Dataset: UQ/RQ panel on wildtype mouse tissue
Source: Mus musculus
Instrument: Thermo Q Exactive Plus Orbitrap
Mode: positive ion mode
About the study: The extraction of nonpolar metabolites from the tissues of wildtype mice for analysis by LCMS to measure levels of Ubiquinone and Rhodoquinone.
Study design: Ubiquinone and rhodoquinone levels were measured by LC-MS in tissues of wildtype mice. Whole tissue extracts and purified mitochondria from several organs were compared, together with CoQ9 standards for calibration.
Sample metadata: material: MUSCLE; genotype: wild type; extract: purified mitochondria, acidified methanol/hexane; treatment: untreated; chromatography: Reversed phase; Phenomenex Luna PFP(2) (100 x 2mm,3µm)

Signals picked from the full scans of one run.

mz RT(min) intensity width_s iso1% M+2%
810.580 0.96 3.8e4 3 - -
767.541 0.98 2.0e4 5 - -
814.697 0.98 1.8e4 5 - -
811.584 0.99 1.5e4 2 - -
748.573 1.00 1.4e4 1 - -
905.593 1.01 1.5e4 25 - -
722.504 1.01 4.4e4 5 46 -
811.592 1.02 1.2e4 2 - -
796.583 1.02 1.5e4 3 - -
816.712 1.03 1.6e4 18 - -
846.618 1.03 1.9e4 24 - -
678.479 1.04 5.1e4 5 41 -
617.385 1.04 1.3e4 3 - -
814.697 1.05 2.0e4 16 - -
718.556 1.05 1.3e4 7 - -
748.590 1.05 1.3e4 1 - -
623.303 1.06 1.6e4 2 - -
618.346 1.07 1.9e4 2 42 -
634.453 1.07 5.2e4 5 - -
834.619 1.07 2.7e4 6 - -
748.584 1.08 1.6e4 4 - -
835.616 1.08 1.4e4 3 - -
602.474 1.08 2.2e4 3 - -
768.560 1.08 2.0e4 93 - -
635.459 1.08 2.0e4 5 - -
902.753 1.08 1.3e4 57 - -
789.633 1.09 2.2e4 20 - -
814.547 1.09 1.9e4 26 - -
752.550 1.10 1.9e4 24 - -
811.600 1.10 1.5e4 2 - -
606.554 1.10 1.6e4 115 - -
754.552 1.12 1.5e4 8 - -
811.595 1.13 1.3e4 2 - -
628.541 1.13 2.1e4 24 - -
838.544 1.13 1.9e4 16 - -
672.524 1.14 1.2e4 18 - -
748.581 1.15 1.6e4 2 - -
804.587 1.15 1.4e4 7 54 -
811.600 1.17 1.3e4 3 - -
840.564 1.20 1.7e4 2 - -
816.711 1.20 1.4e4 1 - -
892.659 1.21 1.7e4 3 55 -
616.486 1.22 1.7e4 2 - -
629.544 1.22 1.2e4 11 - -
848.633 1.24 3.0e4 3 - -
709.515 1.25 1.3e4 1 - -
849.632 1.25 1.2e4 3 - -
805.598 1.26 1.4e4 2 - -
754.558 1.27 1.5e4 1 - -
804.601 1.28 4.9e4 3 48 -
628.540 1.28 1.9e4 3 - -
834.619 1.31 1.3e4 1 - -
718.557 1.32 1.5e4 6 - -
814.697 1.33 1.8e4 8 - -
645.471 1.34 1.2e4 3 74 -
748.586 1.35 1.6e4 10 - -
718.561 1.35 1.9e4 7 - -
722.500 1.36 1.8e4 7 - -
754.552 1.36 1.5e4 7 - -
717.557 1.36 4.1e4 3 - -
752.542 1.38 1.5e4 2 - -
748.572 1.38 1.2e4 5 - -
601.438 1.40 1.5e4 2 60 -
804.597 1.40 1.2e4 1 - -
834.604 1.40 1.4e4 1 - -
789.634 1.41 2.2e4 60 - -
906.678 1.41 2.7e4 3 52 24
834.618 1.42 1.3e4 2 - -
804.587 1.43 1.5e4 2 - -
752.548 1.43 1.9e4 5 - -
804.593 1.45 1.2e4 1 - -
808.587 1.45 1.9e4 53 - -
722.502 1.45 1.5e4 16 - -
862.649 1.46 5.3e4 3 45 -
747.584 1.46 2.5e4 15 - -
814.697 1.46 1.8e4 11 - -
776.549 1.46 1.6e4 2 54 -
748.573 1.46 1.5e4 2 - -
720.563 1.47 2.0e4 49 34 -
784.586 1.47 2.4e4 117 37 -
787.594 1.47 2.8e4 18 - -
811.598 1.47 1.4e4 11 - -
754.540 1.49 1.9e4 5 - -
804.586 1.50 1.5e4 25 - -
709.508 1.50 1.5e4 26 - -
838.538 1.51 1.6e4 2 - -
819.622 1.51 3.7e4 4 35 -
811.602 1.51 1.4e4 5 - -
752.554 1.51 1.7e4 7 - -
748.586 1.52 1.3e4 2 - -
776.574 1.53 1.3e4 2 - -
796.576 1.54 1.3e4 7 - -
814.540 1.57 1.8e4 1 - -
776.579 1.58 1.2e4 2 - -
834.615 1.58 1.3e4 1 - -
846.617 1.58 1.9e4 9 - -
811.595 1.58 1.3e4 3 - -
792.570 1.61 2.5e4 75 - -
796.574 1.63 1.3e4 3 - -
814.547 1.64 1.9e4 26 - -
834.241 1.65 2.0e4 172 - -
769.554 1.65 1.8e4 4 - -
752.544 1.65 1.7e4 5 - -
754.549 1.65 1.4e4 10 46 -
794.587 1.65 1.2e4 3 - -
748.577 1.66 1.2e4 2 - -
834.616 1.66 1.2e4 2 - -
846.618 1.66 2.4e4 18 - -
781.594 1.67 2.2e4 40 - -
644.496 1.69 1.4e4 16 - -
641.368 1.69 1.2e4 2 - -
747.565 1.69 2.5e4 3 - -
796.574 1.69 1.4e4 4 - -
628.537 1.70 1.8e4 3 - -
814.546 1.70 1.8e4 19 - -
752.556 1.70 1.7e4 5 - -
718.560 1.70 1.3e4 22 - -
748.565 1.71 1.5e4 1 - -
811.600 1.71 1.4e4 10 - -
725.522 1.73 1.9e4 4 - -
901.752 1.73 1.4e4 1 - -
644.516 1.74 2.0e4 4 - -
636.323 1.76 1.6e4 5 - -
752.551 1.77 1.6e4 4 - -
628.539 1.77 1.6e4 2 - -
703.511 1.78 1.7e4 3 76 -
747.585 1.81 2.0e4 5 - -
681.492 1.83 2.4e4 5 54 -
600.496 1.83 1.5e4 2 - -
600.484 1.83 1.4e4 1 - -
747.572 1.84 1.9e4 2 - -
838.546 1.85 1.8e4 31 - -
811.599 1.85 1.5e4 23 - -
747.585 1.86 1.8e4 6 - -
833.242 1.87 2.1e4 202 - -
659.485 1.87 1.8e4 4 - -
628.535 1.88 1.6e4 4 - -
659.984 1.88 1.3e4 3 - -
722.502 1.89 1.6e4 14 - -
628.529 1.92 1.5e4 1 - -
744.580 1.92 1.3e4 6 - -
834.602 1.92 1.4e4 2 - -
752.547 1.93 1.7e4 8 - -
637.471 1.93 1.8e4 3 75 -
748.584 1.94 1.4e4 3 - -
606.551 1.94 1.3e4 2 - -
846.618 1.94 1.8e4 39 - -
811.591 1.96 1.3e4 2 - -
628.526 1.98 1.7e4 1 - -
718.558 1.98 1.3e4 3 - -
615.457 1.99 2.0e4 4 54 -
718.562 1.99 1.3e4 9 - -
834.617 2.00 1.5e4 5 - -
747.586 2.00 2.0e4 10 - -
628.539 2.02 1.7e4 5 - -
752.556 2.02 1.7e4 2 - -
752.549 2.03 1.6e4 13 - -
754.545 2.03 1.4e4 14 - -
748.572 2.03 1.2e4 3 - -
709.509 2.05 1.5e4 34 - -
718.565 2.07 1.4e4 6 - -
792.571 2.08 2.1e4 29 - -
722.501 2.09 1.8e4 11 - -
628.527 2.09 1.5e4 1 - -
754.554 2.09 1.3e4 1 - -
628.540 2.12 1.6e4 1 - -
776.563 2.12 1.2e4 7 53 -
722.499 2.13 1.5e4 9 - -
787.594 2.13 3.0e4 34 - -
731.580 2.14 2.1e4 36 - -
628.539 2.18 1.6e4 4 - -
752.542 2.18 1.6e4 3 - -
757.561 2.18 1.3e4 24 - -
747.578 2.18 1.6e4 1 - -
858.699 2.18 1.2e4 7 - -
838.544 2.19 2.0e4 19 - -
814.538 2.19 1.6e4 1 - -
834.618 2.19 1.3e4 2 - -
804.585 2.20 1.3e4 43 - -
887.566 2.21 1.4e4 12 - -
747.589 2.23 1.5e4 3 - -
904.595 2.25 1.9e4 4 - -
811.597 2.25 1.4e4 5 - -
766.554 2.25 2.0e4 1 - -
752.550 2.26 1.6e4 11 - -
814.546 2.27 1.9e4 20 - -
722.503 2.28 1.4e4 5 - -
692.521 2.30 1.2e4 11 - -
747.588 2.32 1.6e4 2 - -
811.588 2.33 1.3e4 1 - -
834.612 2.33 1.3e4 2 - -
747.575 2.34 1.8e4 2 - -
718.565 2.35 1.2e4 10 - -
838.545 2.35 1.8e4 22 - -
789.633 2.35 2.1e4 5 - -
747.591 2.36 1.4e4 2 - -
752.543 2.37 1.5e4 5 - -
834.614 2.38 1.2e4 2 - -
720.565 2.39 1.9e4 39 - -
811.591 2.39 1.6e4 4 - -
